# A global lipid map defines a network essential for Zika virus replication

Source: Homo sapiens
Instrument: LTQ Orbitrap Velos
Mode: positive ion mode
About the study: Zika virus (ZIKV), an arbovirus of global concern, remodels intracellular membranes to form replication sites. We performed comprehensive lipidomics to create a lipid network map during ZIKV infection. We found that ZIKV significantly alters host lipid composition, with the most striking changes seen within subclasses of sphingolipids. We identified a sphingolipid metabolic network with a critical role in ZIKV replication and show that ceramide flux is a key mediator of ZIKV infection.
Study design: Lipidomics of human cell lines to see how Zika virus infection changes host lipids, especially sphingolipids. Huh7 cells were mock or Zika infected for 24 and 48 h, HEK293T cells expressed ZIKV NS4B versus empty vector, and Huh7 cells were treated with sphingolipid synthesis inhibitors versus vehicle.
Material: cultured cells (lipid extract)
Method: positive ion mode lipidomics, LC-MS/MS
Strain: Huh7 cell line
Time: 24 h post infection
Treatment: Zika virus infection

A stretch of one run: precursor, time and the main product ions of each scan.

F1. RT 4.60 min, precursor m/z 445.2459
[266.0147, 22]; [281.0669, 30]; [351.2246, 48]; [362.9872, 130]; [363.7510, 30]; [379.0088, 56]; [382.2574, 36]; [383.1916, 107]; [386.1920, 46]; [387.0833, 229]; [388.4270, 25]; [401.0555, 46]; [409.2571, 23]; [416.8261, 23]; [427.1849, 82]; [429.1682, 1000]; [436.7680, 120]

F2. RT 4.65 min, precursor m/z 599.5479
[140.0636, 47]; [348.2188, 73]; [460.3646, 653]; [461.4002, 96]; [486.4353, 111]; [487.3785, 1000]; [488.4550, 133]; [517.1820, 26]; [537.0919, 487]; [538.1154, 44]; [543.2493, 21]; [590.6727, 26]

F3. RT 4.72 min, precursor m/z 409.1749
[138.0858, 54]; [140.1329, 154]; [187.1248, 56]; [246.1843, 71]; [295.3563, 88]; [307.9634, 85]; [321.2133, 108]; [323.9867, 85]; [325.0311, 242]; [327.0296, 636]; [339.0522, 138]; [347.2417, 71]; [349.2406, 329]; [350.0733, 175]; [351.2270, 889]; [352.9325, 263]; [361.2951, 65]; [365.1385, 302]; [366.1182, 85]; [367.1329, 304]; [367.9653, 106]; [369.3180, 110]; [373.2409, 88]; [379.1139, 87]; [383.1450, 77]; [391.2641, 1000]; [392.4027, 614]; [400.2061, 134]

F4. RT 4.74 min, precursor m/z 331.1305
[101.1000, 32]; [128.8628, 23]; [174.9784, 790]; [176.0509, 73]; [181.0206, 59]; [181.9473, 33]; [185.1511, 26]; [189.0677, 22]; [203.1700, 24]; [216.0699, 45]; [227.0387, 57]; [231.0931, 412]; [237.0956, 22]; [249.0125, 22]; [252.9489, 143]; [255.0826, 45]; [271.1758, 151]; [271.9879, 42]; [272.8850, 53]; [275.0126, 1000]; [277.2102, 50]; [289.1249, 64]; [290.9265, 28]; [295.2862, 50]; [301.1391, 25]; [313.0992, 491]; [314.2370, 27]; [322.1862, 59]

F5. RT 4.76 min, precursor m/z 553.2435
[297.3536, 86]; [368.9393, 90]; [405.2379, 157]; [415.1065, 112]; [423.8847, 157]; [455.8729, 151]; [463.2310, 95]; [468.0816, 239]; [469.0359, 225]; [471.0989, 521]; [472.1581, 136]; [479.0815, 94]; [487.2895, 95]; [492.6031, 157]; [493.2504, 686]; [494.1654, 168]; [495.0867, 1000]; [496.2538, 136]; [507.4117, 140]; [508.8597, 332]; [511.3022, 85]; [513.1821, 133]; [526.5401, 188]; [535.1713, 399]; [536.0661, 126]; [541.1028, 95]; [542.0943, 159]; [544.6395, 126]

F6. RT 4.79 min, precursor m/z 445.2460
[200.1708, 24]; [221.0916, 38]; [304.9199, 20]; [325.1434, 23]; [341.0457, 51]; [343.2915, 55]; [349.2546, 39]; [361.0011, 26]; [363.0089, 200]; [363.9362, 25]; [369.0202, 43]; [385.0372, 30]; [387.0686, 181]; [401.2673, 39]; [409.2917, 44]; [418.0789, 21]; [419.8877, 22]; [427.1049, 100]; [428.2142, 143]; [429.0981, 1000]; [436.7952, 113]

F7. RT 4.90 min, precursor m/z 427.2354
[129.0513, 99]; [251.2815, 78]; [268.3373, 120]; [269.2145, 816]; [287.1241, 105]; [311.3257, 73]; [315.2169, 111]; [327.1371, 53]; [334.0375, 1000]; [334.8509, 279]; [342.7166, 98]; [344.8916, 250]; [350.7626, 50]; [365.3817, 99]; [366.1506, 100]; [367.1340, 217]; [368.0743, 119]; [369.0732, 258]; [371.1426, 87]; [382.0124, 72]; [383.1084, 95]; [384.0270, 70]; [390.3237, 172]; [391.1538, 131]; [409.3053, 544]; [410.3387, 138]; [417.7157, 64]; [418.8708, 133]

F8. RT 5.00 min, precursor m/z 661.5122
[474.3444, 184]; [522.3396, 1000]; [549.3625, 72]; [587.4069, 57]; [643.4661, 633]

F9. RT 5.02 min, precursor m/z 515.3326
[357.2302, 23]; [372.2445, 22]; [413.9411, 72]; [422.0883, 1000]; [422.8088, 292]; [430.0999, 25]; [436.7464, 117]; [437.4559, 22]; [448.6957, 140]; [449.4791, 30]; [457.1283, 50]; [458.6997, 39]; [470.8064, 22]; [497.2318, 35]; [498.3294, 30]; [506.4487, 33]

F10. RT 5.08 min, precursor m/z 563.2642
[237.0996, 33]; [317.2722, 28]; [371.2462, 36]; [385.2917, 38]; [443.1389, 41]; [451.2566, 41]; [461.9155, 31]; [470.7333, 115]; [478.2002, 27]; [478.9555, 41]; [481.0693, 137]; [497.4470, 28]; [501.1046, 32]; [502.9688, 132]; [504.4758, 46]; [505.1065, 235]; [506.1087, 63]; [507.1810, 1000]; [509.3154, 67]; [513.7133, 79]; [518.9930, 73]; [522.1831, 45]; [527.1934, 42]; [538.3389, 47]; [544.3879, 32]; [545.2316, 111]; [546.1213, 51]; [554.6149, 174]

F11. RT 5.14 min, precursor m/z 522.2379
[271.0095, 32]; [317.7728, 30]; [320.9296, 29]; [343.0666, 38]; [344.2359, 26]; [352.1151, 50]; [395.9440, 46]; [410.1726, 38]; [416.0225, 27]; [422.0858, 99]; [422.7790, 27]; [440.9493, 46]; [448.2028, 71]; [449.0827, 1000]; [462.3948, 51]; [463.1760, 113]; [464.0522, 74]; [466.0670, 125]; [468.8459, 27]; [473.0825, 346]; [475.4231, 27]; [481.2764, 159]; [482.0519, 51]; [500.2805, 37]; [504.0902, 266]; [505.1540, 341]; [513.3147, 51]; [514.4475, 45]

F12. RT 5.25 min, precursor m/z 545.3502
[252.1494, 86]; [272.0903, 78]; [286.1827, 70]; [313.7427, 73]; [350.7625, 107]; [381.2666, 156]; [408.8914, 118]; [410.7065, 95]; [423.6585, 85]; [462.9412, 203]; [477.7187, 198]; [478.5399, 1000]; [479.5096, 102]; [485.0535, 97]; [487.1663, 106]; [488.3187, 209]; [489.1649, 182]; [491.1910, 120]; [492.0455, 75]; [495.3880, 457]; [498.6098, 252]; [501.0992, 94]; [502.6715, 118]; [509.6039, 150]; [510.7315, 109]; [522.7489, 93]; [534.0228, 65]; [539.2533, 93]
